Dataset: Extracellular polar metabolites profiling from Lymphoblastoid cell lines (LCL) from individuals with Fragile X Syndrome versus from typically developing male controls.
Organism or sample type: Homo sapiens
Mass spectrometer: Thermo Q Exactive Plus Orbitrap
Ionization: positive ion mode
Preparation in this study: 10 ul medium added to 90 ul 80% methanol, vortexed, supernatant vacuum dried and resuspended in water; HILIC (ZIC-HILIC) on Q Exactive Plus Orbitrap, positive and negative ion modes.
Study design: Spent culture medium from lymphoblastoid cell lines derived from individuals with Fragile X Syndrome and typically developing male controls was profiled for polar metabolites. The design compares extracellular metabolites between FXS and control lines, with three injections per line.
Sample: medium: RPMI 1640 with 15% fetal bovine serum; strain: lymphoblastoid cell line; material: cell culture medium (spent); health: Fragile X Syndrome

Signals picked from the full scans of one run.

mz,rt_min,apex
74.097,0.05,1.3e7
171.149,0.22,2.1e6
118.086,0.22,7.2e5
100.112,0.22,4.4e5
171.149,0.39,2.2e6
74.097,0.59,5.5e6
171.149,0.83,2.2e6
111.092,0.98,1.9e6
171.113,1.15,1.2e6
178.122,1.25,1.1e6
171.149,1.34,2.3e6
74.097,1.54,4.9e6
88.076,1.54,4.4e6
171.149,1.59,2.3e6
111.092,1.66,2.2e6
88.076,1.68,4.5e6
74.097,1.86,4.4e6
88.076,1.86,4.3e6
520.355,1.88,1.0e6
88.076,1.90,4.6e6
708.511,1.93,5.0e5
436.342,1.98,2.2e6
391.284,1.98,1.9e6
530.347,1.98,1.9e6
149.023,1.98,1.9e6
485.289,1.98,8.0e5
502.316,1.98,5.7e5
536.165,2.00,2.2e6
74.097,2.02,4.4e6
610.183,2.02,1.8e6
304.175,2.02,1.4e6
421.317,2.02,9.4e5
376.259,2.02,8.5e5
113.060,2.05,2.2e6
684.202,2.05,1.1e6
332.206,2.05,6.2e5
149.060,2.07,4.4e5
758.221,2.10,5.4e5
367.132,2.12,6.3e5
74.097,2.17,4.3e6
643.225,2.19,1.1e6
380.163,2.22,3.6e7
160.043,2.22,2.0e7
335.105,2.22,1.2e7
176.070,2.22,9.8e6
130.159,2.22,4.0e6
524.370,2.22,2.8e6
357.087,2.22,2.2e6
114.037,2.22,1.8e6
522.355,2.24,7.8e5
669.204,2.24,7.0e5
496.339,2.27,4.6e6
104.107,2.27,1.5e6
307.111,2.27,7.4e5
86.097,2.27,5.3e5
290.269,2.29,1.1e7
171.149,2.29,2.4e6
178.122,2.29,1.5e6
273.091,2.29,8.8e5
272.258,2.29,4.9e5
309.126,2.31,1.0e8
331.108,2.31,1.8e6
174.058,2.31,1.0e6
128.053,2.31,1.0e6
263.121,2.31,4.9e5
258.242,2.31,4.2e5
287.080,2.34,9.3e5
476.306,2.34,5.8e5
226.180,2.36,1.0e6
432.280,2.36,7.7e5
244.190,2.36,4.9e5
267.180,2.36,4.6e5
218.129,2.39,6.9e5
223.154,2.39,4.8e5
495.379,2.39,4.3e5
388.253,2.41,9.8e5
156.138,2.41,7.9e5
344.227,2.43,9.3e5
253.164,2.43,4.5e5
180.102,2.46,1.1e7
88.076,2.46,4.7e6
184.060,2.46,3.6e6
281.095,2.46,2.6e6
283.175,2.46,1.1e6
300.201,2.46,9.3e5
352.132,2.46,5.2e5
166.050,2.46,4.9e5
573.237,2.48,1.0e7
528.179,2.48,8.6e6
353.116,2.48,4.8e6
239.149,2.48,3.6e6
240.123,2.48,2.2e6
550.161,2.48,1.6e6
302.196,2.48,1.5e6
374.170,2.48,1.0e6
209.138,2.48,5.7e5
204.113,2.48,5.7e5
116.071,2.48,5.5e5
239.139,2.48,5.3e5
202.086,2.48,5.2e5
91.055,2.48,5.0e5
274.107,2.48,4.9e5
510.169,2.48,4.9e5
419.228,2.48,4.0e5
104.107,2.51,2.3e6
454.109,2.51,5.9e5
195.123,2.55,1.2e6
128.954,2.63,6.2e5
267.145,2.65,6.4e5
171.149,2.70,2.2e6
88.076,2.72,5.4e6
160.076,2.72,1.7e6
194.081,2.72,4.8e5
70.066,2.72,4.1e5
74.097,2.80,5.2e6
138.066,2.82,4.4e5
88.076,2.89,5.2e6
171.149,2.92,2.3e6
100.076,2.92,6.4e5
151.096,2.92,4.4e5
144.982,2.94,1.5e6
146.980,2.94,6.8e5
304.299,3.06,6.5e5
178.123,3.16,3.5e6
202.180,3.19,9.0e5
190.050,3.23,6.4e5
167.093,3.28,2.0e6
123.055,3.31,3.7e7
88.076,3.31,5.5e6
355.063,3.31,2.2e6
178.122,3.33,4.1e6
171.149,3.40,2.4e6
179.126,3.40,4.8e5
167.093,3.43,4.5e6
157.170,3.55,5.2e5
246.170,3.57,1.5e6
72.081,3.70,1.2e6
137.046,3.70,9.2e5
134.060,3.70,9.2e5
87.092,3.70,5.3e5
170.081,3.74,5.5e7
152.070,3.77,1.2e7
150.055,3.77,1.3e6
88.076,3.82,5.8e6
134.060,3.82,2.6e6
168.066,3.82,1.8e6
97.076,3.82,7.8e5
170.081,3.84,8.5e7
74.097,3.84,5.6e6
130.159,3.84,4.5e6
111.092,3.84,3.0e6
72.081,3.84,1.3e6
153.074,3.84,1.1e6
104.107,3.84,1.0e6
124.076,3.84,5.8e5
150.055,3.96,4.5e6
168.065,3.96,3.8e6
111.092,4.01,2.8e6
73.077,4.01,8.0e5
74.097,4.03,5.4e6
150.112,4.03,6.7e5
283.103,4.03,4.2e5
151.061,4.06,1.8e6
232.154,4.15,5.4e6
335.105,4.25,9.0e6
251.077,4.25,2.3e6
72.081,4.25,1.3e6
688.217,4.25,4.2e5
137.046,4.27,3.6e6
111.092,4.27,2.8e6
159.092,4.27,1.4e6
70.066,4.30,4.4e5
88.076,4.37,5.9e6
112.051,4.37,1.3e6
291.116,4.37,8.5e5
153.066,4.37,4.0e5
222.116,4.42,3.2e6
100.076,4.42,4.9e5
112.051,4.44,1.5e6
375.098,4.49,3.2e6
410.120,4.49,1.0e6
160.043,4.51,2.8e6
242.099,4.51,6.0e5
184.097,4.51,4.9e5
391.072,4.51,4.4e5
353.116,4.54,4.6e7
220.118,4.54,2.6e7
114.037,4.54,5.5e5
227.085,4.54,4.9e5
70.066,4.54,4.4e5
245.095,4.56,2.4e6
310.130,4.56,1.9e6
202.107,4.56,1.7e6
331.108,4.56,5.8e5
126.066,4.56,5.7e5
257.128,4.56,5.5e5
128.053,4.56,4.4e5
96.056,4.59,4.3e5
171.076,4.61,3.2e6
198.087,4.63,3.8e7
